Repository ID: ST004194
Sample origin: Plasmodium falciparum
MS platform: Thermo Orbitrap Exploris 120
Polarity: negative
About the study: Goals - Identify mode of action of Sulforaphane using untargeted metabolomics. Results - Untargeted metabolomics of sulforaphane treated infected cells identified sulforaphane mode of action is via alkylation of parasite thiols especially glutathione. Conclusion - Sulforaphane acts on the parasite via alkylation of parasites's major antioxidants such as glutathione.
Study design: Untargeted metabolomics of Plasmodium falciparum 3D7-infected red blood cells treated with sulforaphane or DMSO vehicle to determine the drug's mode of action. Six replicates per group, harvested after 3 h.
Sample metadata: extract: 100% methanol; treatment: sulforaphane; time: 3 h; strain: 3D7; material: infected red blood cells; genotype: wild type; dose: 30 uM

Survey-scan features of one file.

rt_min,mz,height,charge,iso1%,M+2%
2.35,854.498,9.4e4,-,-,-
2.35,89.836,9.2e4,-,-,-
2.35,93.021,8.7e4,-,-,-
2.35,83.281,8.5e4,-,-,-
2.35,86.285,7.1e4,-,-,-
2.35,86.172,6.7e4,-,-,-
2.36,832.513,4.9e5,-,-,-
2.36,720.490,3.1e5,-,-,-
2.36,909.550,2.5e5,1,67,-
2.36,92.726,2.2e5,-,-,-
2.36,92.838,2.0e5,-,-,-
2.36,831.503,1.8e5,-,-,-
2.36,855.503,1.8e5,-,-,-
2.36,403.753,1.7e5,-,-,-
2.36,460.297,1.4e5,2,63,-
2.36,391.753,1.1e5,-,-,-
2.36,328.155,1.0e5,-,-,-
2.36,459.289,9.1e4,2,70,-
2.36,367.358,8.6e4,-,-,-
2.36,830.498,8.0e4,-,-,-
2.38,404.761,5.9e5,2,55,-
2.38,90.060,5.3e5,-,-,-
2.38,90.171,2.4e5,-,-,-
2.38,379.753,1.7e5,2,46,-
2.38,881.519,1.6e5,1,65,-
2.38,474.257,9.9e4,-,-,-
2.38,445.296,9.5e4,-,-,-
2.38,92.950,9.2e4,-,-,-
2.38,98.395,6.6e4,-,-,-
2.39,758.498,6.1e5,1,41,-
2.39,911.566,6.1e5,1,65,23
2.39,857.519,5.3e5,1,58,-
2.39,777.556,5.2e5,-,-,-
2.39,806.498,5.0e5,1,60,-
2.39,392.761,3.5e5,2,53,-
2.39,697.482,3.1e5,-,-,-
2.39,695.466,2.5e5,1,38,-
2.39,780.483,2.4e5,1,44,-
2.39,756.482,1.8e5,-,-,-
2.39,367.224,1.2e5,-,-,-
2.39,847.534,1.1e5,1,74,-
2.39,95.729,9.8e4,-,-,-
2.39,481.332,8.9e4,-,-,-
2.39,471.275,8.3e4,-,-,-
2.39,903.541,7.5e4,-,-,-
2.39,337.206,7.3e4,-,-,-
2.41,697.291,5.7e5,1,36,-
2.41,416.761,3.4e5,2,64,-
2.41,723.497,3.1e5,1,65,-
2.41,655.422,3.0e5,1,46,-
2.41,87.393,2.5e5,-,-,-
2.41,849.551,2.3e5,-,-,-
2.41,395.244,1.9e5,-,-,-
2.41,779.527,1.7e5,-,-,-
2.41,457.296,1.5e5,-,-,-
2.41,421.227,1.4e5,-,-,-
2.41,856.507,8.9e4,-,-,-
2.41,404.254,8.2e4,-,-,-
2.41,353.215,7.7e4,-,-,-
2.41,87.728,7.2e4,-,-,-
2.41,390.745,7.2e4,-,-,-
2.41,285.134,7.1e4,-,-,-
2.42,671.466,4.8e5,1,41,-
2.42,87.617,2.1e5,-,-,-
2.42,87.505,9.8e4,-,-,-
2.42,719.467,8.7e4,-,-,-
2.42,84.502,8.7e4,-,-,-
2.42,653.302,8.3e4,-,-,-
2.42,87.169,8.2e4,-,-,-
2.42,801.554,8.1e4,-,-,-
2.44,699.498,5.0e5,1,51,-
2.44,721.482,2.3e5,1,57,-
2.44,1017.705,1.5e5,1,76,-
2.44,95.953,1.1e5,-,-,-
2.44,725.513,1.0e5,-,-,-
2.44,645.450,9.6e4,-,-,-
2.44,710.477,7.4e4,-,-,-
2.44,669.450,7.3e4,-,-,-
2.46,989.673,3.2e5,1,48,23
2.46,684.461,6.9e4,-,-,-
2.46,383.353,6.3e4,-,-,-
2.47,393.769,2.9e5,2,59,-
2.47,397.227,7.1e4,-,-,-
2.49,353.200,1.7e5,-,-,-
2.49,313.079,1.7e5,-,-,-
2.49,718.488,1.2e5,-,-,-
2.49,931.761,1.1e5,1,54,-
2.49,327.191,9.8e4,-,-,-
2.49,403.249,9.5e4,-,-,-
2.49,535.493,6.4e4,-,-,-
2.49,240.059,6.0e4,-,-,-
2.50,317.139,3.6e5,1,21,-
2.50,309.174,1.6e5,-,-,-
2.50,686.477,9.1e4,-,-,-
2.50,125.900,8.3e4,-,-,-
2.50,1033.748,5.9e4,-,-,-
2.52,749.491,5.9e5,1,46,-
2.52,265.148,5.5e5,1,19,-
2.52,1003.689,2.1e5,1,78,-
2.52,975.658,1.1e5,1,65,-
2.52,1007.732,1.1e5,-,-,-
2.53,717.486,3.0e5,-,-,-
2.53,396.218,2.5e5,-,-,-
2.53,509.288,2.3e5,-,-,-
2.53,698.485,1.2e5,-,-,-
2.56,737.496,5.8e5,-,-,-
2.56,283.256,1.6e5,-,-,-
2.56,641.573,6.9e4,-,-,-
2.58,840.540,4.0e5,-,-,-
2.58,298.156,2.3e5,-,-,-
2.58,986.751,9.2e4,-,-,-
2.58,1010.751,8.3e4,-,-,-
2.58,657.474,8.3e4,-,-,-
2.58,1013.776,7.2e4,-,-,-
2.59,249.150,6.1e5,-,-,-
2.59,534.489,1.4e5,-,-,-
2.59,623.490,9.9e4,-,-,-
2.61,255.241,1.3e5,-,-,-
2.61,726.509,1.2e5,-,-,-
2.61,299.149,9.3e4,-,-,-
2.62,512.308,2.5e5,-,-,-
2.62,662.509,2.5e5,-,-,-
2.62,802.581,7.0e4,-,-,-
2.64,277.145,3.3e5,1,25,-
2.64,866.555,3.0e5,1,58,-
2.64,248.080,2.0e5,-,-,-
2.64,802.560,1.2e5,-,-,-
2.64,286.226,1.2e5,-,-,-
2.64,683.490,1.2e5,-,-,-
2.64,753.527,8.0e4,-,-,-
2.64,185.082,7.3e4,-,-,-
2.65,283.207,4.5e5,1,28,-
2.65,299.259,1.2e5,-,-,-
2.65,250.153,1.1e5,-,-,-
2.65,309.280,7.9e4,-,-,-
2.67,636.493,1.9e5,-,-,-
2.67,655.495,1.2e5,-,-,-
2.67,312.299,1.1e5,-,-,-
2.67,522.489,1.0e5,-,-,-
2.67,171.066,7.9e4,-,-,-
2.67,649.506,7.5e4,-,-,-
2.68,277.217,6.1e5,-,-,-
2.68,327.233,1.3e5,-,-,-
2.68,565.540,1.1e5,-,-,-
2.68,633.474,1.0e5,-,-,-
2.68,895.590,9.9e4,-,-,-
2.68,199.145,8.7e4,-,-,-
2.70,253.217,6.2e5,1,18,-
2.70,816.540,5.9e5,-,-,-
2.70,329.249,4.0e5,-,-,-
2.70,637.541,3.0e5,-,-,-
2.70,538.522,2.4e5,1,44,-
2.70,283.256,2.2e5,-,-,-
2.70,711.521,1.4e5,1,38,-
2.70,508.474,1.3e5,-,-,-
2.70,632.599,1.0e5,-,-,-
2.70,84.948,9.4e4,-,-,-
2.70,688.524,8.4e4,-,-,-
2.71,285.222,5.7e5,-,-,-
2.71,305.249,4.7e5,-,-,-
2.71,311.296,4.4e5,-,-,-
2.71,114.936,3.6e5,-,-,-
2.71,685.505,3.1e5,1,55,-
2.71,659.490,3.0e5,1,57,-
2.71,213.186,2.6e5,-,-,-
2.71,271.228,1.5e5,-,-,-
2.71,298.247,1.1e5,-,-,-
2.71,312.291,1.0e5,-,-,-
2.71,82.057,1.0e5,-,-,-
2.71,311.223,8.1e4,-,-,-
2.71,701.533,6.9e4,-,-,-
2.73,483.273,3.6e5,1,26,-
2.73,564.536,2.7e5,-,-,-
2.73,728.524,2.0e5,-,-,-
2.73,752.524,1.4e5,-,-,-
2.73,609.510,1.1e5,-,-,-
2.73,297.280,1.1e5,-,-,-
2.73,609.474,1.1e5,-,-,-
2.73,222.158,9.1e4,-,-,-
2.73,143.071,7.9e4,-,-,-
2.75,661.506,5.4e5,-,-,-
2.75,635.490,3.7e5,-,-,-
2.75,250.145,2.5e5,-,-,-
2.75,894.587,1.9e5,-,-,-
2.75,635.526,1.3e5,-,-,-
2.75,278.221,1.3e5,-,-,-
2.75,242.221,9.9e4,-,-,-
2.75,207.139,9.7e4,-,-,-
2.75,238.128,7.5e4,-,-,-
2.75,307.264,7.5e4,-,-,-
2.75,143.035,6.9e4,-,-,-
2.76,195.139,2.9e5,-,-,-
2.76,817.543,2.6e5,-,-,-
2.76,209.155,1.1e5,-,-,-
2.76,489.312,8.6e4,-,-,-
2.76,225.186,8.5e4,-,-,-
2.76,157.087,7.3e4,-,-,-
2.76,419.257,6.7e4,-,-,-
2.76,856.572,6.4e4,-,-,-
2.78,221.155,6.0e5,-,-,-
